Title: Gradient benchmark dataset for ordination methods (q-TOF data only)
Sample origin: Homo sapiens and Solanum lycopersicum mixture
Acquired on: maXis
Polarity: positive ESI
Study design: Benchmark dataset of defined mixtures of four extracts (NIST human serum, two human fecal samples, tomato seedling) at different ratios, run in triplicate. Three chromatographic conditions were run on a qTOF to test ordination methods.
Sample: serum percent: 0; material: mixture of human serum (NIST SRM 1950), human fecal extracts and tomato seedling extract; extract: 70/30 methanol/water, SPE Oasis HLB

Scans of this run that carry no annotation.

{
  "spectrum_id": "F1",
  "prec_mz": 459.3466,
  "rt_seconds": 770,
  "ms2": [[224.096, 100], [225.102, 39], [237.105, 26], [144.083, 19], [223.089, 12], [431.342, 8], [226.104, 5], [361.226, 5], [149.134, 4], [235.094, 4], [249.106, 3], [222.081, 3], [225.066, 3], [389.260, 3], [238.111, 3], [210.028, 3], [375.244, 3], [163.039, 3], [104.107, 3], [169.080, 3], [432.332, 3], [135.116, 3]]
}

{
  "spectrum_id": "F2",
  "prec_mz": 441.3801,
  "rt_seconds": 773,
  "ms2": [[235.172, 100], [287.240, 74], [149.100, 61], [107.082, 56], [187.146, 55], [137.135, 52], [423.364, 49], [149.135, 47], [189.168, 47], [201.163, 47], [109.100, 46], [233.191, 45], [150.099, 40], [121.102, 39], [191.181, 35], [135.080, 34], [303.232, 32], [135.115, 31], [163.112, 31], [185.131, 31], [147.117, 29], [188.149, 29]]
}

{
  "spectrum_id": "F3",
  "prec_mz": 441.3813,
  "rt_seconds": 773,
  "ms2": [[287.239, 100], [235.170, 99], [149.097, 66], [233.189, 57], [121.104, 56], [95.087, 49], [163.112, 49], [236.176, 41], [187.149, 39], [135.115, 36], [175.152, 35], [215.180, 35], [161.132, 35], [109.103, 33], [191.182, 30], [133.102, 30], [231.177, 30], [119.087, 30], [423.363, 24], [269.227, 24], [173.134, 23], [163.149, 22]]
}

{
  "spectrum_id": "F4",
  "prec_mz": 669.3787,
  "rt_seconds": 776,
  "ms2": [[306.279, 100], [286.027, 19], [318.049, 17], [307.281, 16], [364.094, 8], [288.026, 6], [346.082, 6], [320.050, 5], [622.018, 5], [365.098, 4], [287.034, 3], [321.070, 3], [109.103, 3], [500.383, 3], [133.094, 3], [193.084, 3], [202.134, 3], [653.366, 2], [229.151, 2], [134.069, 2], [307.153, 2]]
}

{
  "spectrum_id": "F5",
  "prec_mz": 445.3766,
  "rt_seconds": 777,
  "ms2": [[165.092, 100], [428.364, 37], [164.084, 27], [205.124, 21], [191.108, 13], [177.092, 13], [203.106, 11], [429.371, 8], [166.098, 8], [219.139, 5], [189.091, 5], [163.112, 5], [135.117, 4], [149.097, 4], [163.073, 4], [136.091, 4], [206.124, 4], [231.137, 3], [175.115, 3], [95.086, 3], [137.096, 3], [189.130, 3]]
}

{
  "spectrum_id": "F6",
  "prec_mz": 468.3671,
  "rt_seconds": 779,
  "ms2": [[305.278, 100], [186.066, 64], [130.970, 17], [133.106, 17], [309.172, 17], [187.079, 16], [165.095, 16], [133.063, 15], [204.078, 15], [165.056, 14], [209.151, 14]]
}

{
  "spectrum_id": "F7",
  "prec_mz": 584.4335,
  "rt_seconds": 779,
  "ms2": [[299.139, 100], [145.103, 42], [221.154, 32], [558.019, 26], [157.103, 24], [159.119, 21], [165.091, 19], [491.354, 15], [133.103, 15], [119.088, 14], [175.148, 14], [209.136, 14], [171.119, 14], [109.103, 14], [173.137, 14], [300.142, 14], [201.166, 13], [352.243, 12], [149.099, 12], [161.130, 12], [211.147, 12], [504.353, 12]]
}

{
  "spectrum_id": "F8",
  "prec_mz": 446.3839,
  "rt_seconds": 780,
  "ms2": [[165.093, 100], [428.365, 36], [164.084, 27], [205.123, 18], [429.370, 12], [166.097, 12], [177.092, 8], [203.108, 6], [191.108, 6], [149.097, 5], [163.113, 4], [231.140, 4], [189.091, 3], [219.139, 3], [206.128, 3], [136.090, 3], [137.096, 2], [175.113, 2], [204.114, 2], [201.127, 2], [178.096, 2]]
}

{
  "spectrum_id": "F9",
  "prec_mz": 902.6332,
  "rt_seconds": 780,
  "ms2": [[492.311, 100], [493.316, 33], [339.270, 13], [357.280, 8], [494.315, 6], [510.323, 5], [321.259, 5], [848.590, 4], [340.272, 4], [884.606, 3], [866.592, 3], [358.281, 3], [236.095, 3], [885.607, 2], [867.599, 2]]
}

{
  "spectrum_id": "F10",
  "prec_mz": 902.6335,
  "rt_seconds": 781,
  "ms2": [[492.310, 100], [493.313, 35], [339.269, 15], [357.279, 9], [494.316, 5], [510.318, 5], [321.258, 5], [340.272, 4], [848.581, 3], [884.600, 3], [866.589, 3], [236.094, 2], [867.599, 2], [215.181, 2], [358.284, 2]]
}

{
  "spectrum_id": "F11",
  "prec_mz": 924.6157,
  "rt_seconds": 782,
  "ms2": [[532.306, 100], [922.032, 82], [533.305, 72], [923.027, 38], [184.072, 31], [468.374, 27], [492.317, 21], [906.595, 17], [494.314, 16], [469.361, 16], [357.277, 15], [120.082, 14], [477.361, 14], [186.078, 13]]
}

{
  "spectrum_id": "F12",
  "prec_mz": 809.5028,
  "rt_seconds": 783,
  "ms2": [[184.074, 100], [180.103, 30], [303.169, 19], [462.209, 7], [181.108, 7], [304.178, 6], [666.393, 5], [667.377, 5], [489.303, 4], [185.077, 4], [397.318, 3], [791.504, 3], [232.098, 3], [586.283, 3], [109.099, 3], [193.083, 3], [398.305, 3], [461.189, 3], [468.395, 3], [124.076, 2], [297.123, 2], [550.519, 2]]
}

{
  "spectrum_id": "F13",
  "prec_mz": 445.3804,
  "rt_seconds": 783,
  "ms2": [[165.093, 100], [428.365, 23], [164.085, 22], [205.123, 21], [191.107, 13], [177.092, 11], [203.107, 11], [166.097, 11], [231.140, 10], [149.099, 8], [429.374, 5], [137.097, 5], [189.126, 4], [217.123, 4], [163.112, 4], [175.115, 4], [203.146, 4], [189.093, 4], [427.351, 3], [177.129, 3], [187.116, 3], [206.129, 3]]
}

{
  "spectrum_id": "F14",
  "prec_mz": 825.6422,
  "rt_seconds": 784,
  "ms2": [[397.310, 100], [398.316, 30], [357.277, 14], [358.279, 4], [415.320, 3], [399.315, 3], [437.187, 2], [159.118, 2]]
}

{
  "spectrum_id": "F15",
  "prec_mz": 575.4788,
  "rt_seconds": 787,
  "ms2": [[277.216, 100], [147.118, 38], [135.118, 36], [165.128, 30], [295.226, 30], [161.134, 28], [119.087, 23], [95.088, 22], [151.111, 22], [107.086, 21], [125.096, 21], [263.238, 18], [109.104, 17], [177.130, 17], [133.101, 17], [121.103, 16], [149.134, 16], [278.220, 15], [163.114, 15], [259.206, 14], [91.056, 13], [123.119, 13]]
}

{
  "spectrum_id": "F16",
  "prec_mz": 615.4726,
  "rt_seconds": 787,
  "ms2": [[335.221, 100], [336.222, 23], [337.236, 11], [317.205, 10], [613.442, 10], [339.248, 8], [184.126, 5], [613.385, 5], [597.451, 5], [181.127, 4], [470.329, 4], [119.093, 4], [299.200, 3], [243.085, 3], [299.057, 3], [329.252, 3], [138.140, 3], [338.243, 3], [379.249, 3], [106.075, 3], [599.455, 3], [155.107, 3]]
}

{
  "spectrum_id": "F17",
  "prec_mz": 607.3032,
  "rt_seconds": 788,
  "ms2": [[607.294, 100], [547.270, 30], [548.272, 14], [460.231, 7], [461.233, 5], [505.236, 3], [515.243, 3], [575.262, 2], [280.230, 2], [189.118, 2], [605.463, 2], [492.249, 2], [549.280, 2], [605.394, 2], [604.475, 2], [277.214, 2], [547.203, 2], [163.147, 2], [279.130, 2], [359.249, 2], [473.223, 2], [175.059, 2]]
}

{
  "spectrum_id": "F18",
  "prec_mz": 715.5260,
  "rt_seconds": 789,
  "ms2": [[435.271, 100], [367.321, 61], [340.165, 48], [713.526, 46], [271.097, 36], [413.269, 35], [368.321, 34], [184.074, 21], [375.251, 20], [217.051, 18], [437.281, 16], [289.141, 16], [218.055, 15], [600.503, 13], [436.284, 11], [109.101, 11], [417.256, 11], [323.258, 11], [341.168, 11], [243.065, 10], [433.261, 10], [713.426, 10]]
}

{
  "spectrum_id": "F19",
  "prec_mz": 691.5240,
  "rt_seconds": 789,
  "ms2": [[409.254, 100], [353.230, 39], [689.501, 30], [410.261, 23], [355.262, 23], [269.138, 13], [689.399, 11], [391.231, 8], [161.131, 7], [341.236, 7], [327.234, 6], [409.154, 6], [688.556, 6], [503.401, 6], [336.271, 5], [109.101, 5], [688.491, 5], [223.079, 5], [354.236, 5], [177.055, 5], [356.267, 5], [437.359, 5]]
}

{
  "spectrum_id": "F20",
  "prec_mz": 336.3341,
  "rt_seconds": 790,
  "ms2": [[98.061, 100], [140.108, 62], [182.152, 36], [168.139, 36], [154.128, 35], [172.114, 27], [210.187, 17], [141.112, 15], [238.225, 14], [95.048, 14], [147.072, 14], [95.091, 13]]
}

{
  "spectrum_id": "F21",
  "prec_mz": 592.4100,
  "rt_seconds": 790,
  "ms2": [[416.364, 100], [151.077, 57], [417.369, 32], [150.070, 20], [191.112, 14], [418.377, 6], [316.201, 5], [175.075, 5], [104.107, 5], [152.084, 4], [109.103, 4], [147.118, 4], [205.122, 4], [135.085, 3], [175.151, 3], [165.093, 3], [195.135, 3], [482.376, 3], [233.119, 2], [164.091, 2], [433.334, 2], [151.120, 2]]
}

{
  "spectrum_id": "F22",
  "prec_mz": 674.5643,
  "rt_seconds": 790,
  "ms2": [[393.260, 100], [671.485, 77], [340.168, 56], [672.469, 38], [195.135, 33], [391.242, 32], [331.223, 25], [251.182, 24], [119.092, 22], [175.150, 22], [394.267, 22], [392.263, 20], [655.500, 20], [235.136, 19], [632.437, 19], [149.131, 19], [147.118, 18], [161.139, 18], [184.075, 17], [271.102, 17], [338.016, 17]]
}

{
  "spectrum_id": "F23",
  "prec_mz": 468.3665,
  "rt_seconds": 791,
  "ms2": [[186.066, 100], [305.281, 43], [160.077, 17], [227.106, 12], [204.077, 11], [306.280, 9], [267.170, 8], [223.093, 7], [303.195, 7], [241.120, 7], [176.985, 7], [177.098, 6], [379.214, 6], [264.112, 6], [293.177, 6], [137.129, 6], [295.152, 6], [187.069, 5], [248.162, 5], [186.028, 5], [215.115, 5], [225.135, 5]]
}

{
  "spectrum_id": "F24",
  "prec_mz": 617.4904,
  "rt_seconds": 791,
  "ms2": [[540.005, 100], [477.987, 43], [335.221, 40], [558.016, 35], [615.462, 34], [337.237, 31], [475.994, 28], [455.987, 27], [393.972, 24], [415.975, 20], [614.444, 19], [413.976, 13], [289.940, 11], [349.967, 10], [338.233, 9], [336.220, 9], [199.019, 7], [333.954, 7], [331.951, 7], [615.393, 7], [168.006, 6], [290.927, 6]]
}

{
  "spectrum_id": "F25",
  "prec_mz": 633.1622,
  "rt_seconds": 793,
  "ms2": [[357.072, 100], [225.047, 84], [301.062, 81], [223.065, 76], [287.005, 71], [355.071, 66], [299.065, 63], [285.016, 56], [288.011, 41], [361.027, 38], [358.065, 37], [359.068, 36], [373.098, 34], [362.030, 33], [224.060, 30], [360.030, 27], [286.012, 27], [356.074, 25], [277.219, 25], [303.027, 23], [631.465, 23], [283.050, 22]]
}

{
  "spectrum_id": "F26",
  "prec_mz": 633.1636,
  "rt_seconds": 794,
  "ms2": [[357.067, 100], [356.071, 68], [301.059, 64], [225.058, 63], [223.064, 60], [300.062, 55], [285.011, 49], [358.070, 49], [355.069, 49], [299.063, 48], [287.009, 47], [361.025, 45], [227.044, 37], [224.066, 32], [359.030, 31], [286.010, 29], [226.046, 24], [302.062, 23], [373.097, 20], [167.057, 18], [431.084, 15], [360.025, 14]]
}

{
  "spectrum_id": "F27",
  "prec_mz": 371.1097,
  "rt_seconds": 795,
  "ms2": [[285.012, 100], [299.064, 53], [268.980, 51], [267.000, 36], [286.010, 32], [283.036, 20], [167.057, 19], [303.020, 17], [281.053, 13], [287.006, 11], [169.035, 11], [268.001, 10], [269.983, 10], [225.043, 9], [250.973, 7], [304.019, 7], [300.066, 7], [301.061, 6], [282.057, 5], [227.034, 5], [270.974, 4], [284.033, 4]]
}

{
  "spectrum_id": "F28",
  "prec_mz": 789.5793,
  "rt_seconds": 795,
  "ms2": [[184.075, 100], [397.270, 22], [415.281, 22], [185.078, 15], [398.275, 6], [358.283, 6], [186.081, 6], [416.282, 5], [357.282, 4], [786.590, 3], [359.276, 2], [787.528, 2], [362.300, 2]]
}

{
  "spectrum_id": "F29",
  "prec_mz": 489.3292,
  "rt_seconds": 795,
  "ms2": [[429.297, 100], [430.306, 21], [123.118, 14], [95.088, 11], [135.118, 10], [121.100, 10], [307.168, 8], [175.147, 8], [133.104, 7], [107.088, 6], [205.202, 6], [163.148, 6], [161.135, 5], [191.180, 5], [93.073, 5], [407.312, 4], [147.117, 4], [237.144, 4], [270.006, 4]]
}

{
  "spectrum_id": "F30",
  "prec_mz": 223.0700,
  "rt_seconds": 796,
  "ms2": [[191.005, 100], [209.011, 97], [207.033, 56], [169.037, 36], [214.982, 35], [132.961, 28], [147.030, 26], [192.011, 26], [187.965, 24], [211.016, 24], [155.976, 23], [96.939, 21], [210.013, 21], [208.033, 20], [146.032, 19], [119.091, 18], [177.951, 17]]
}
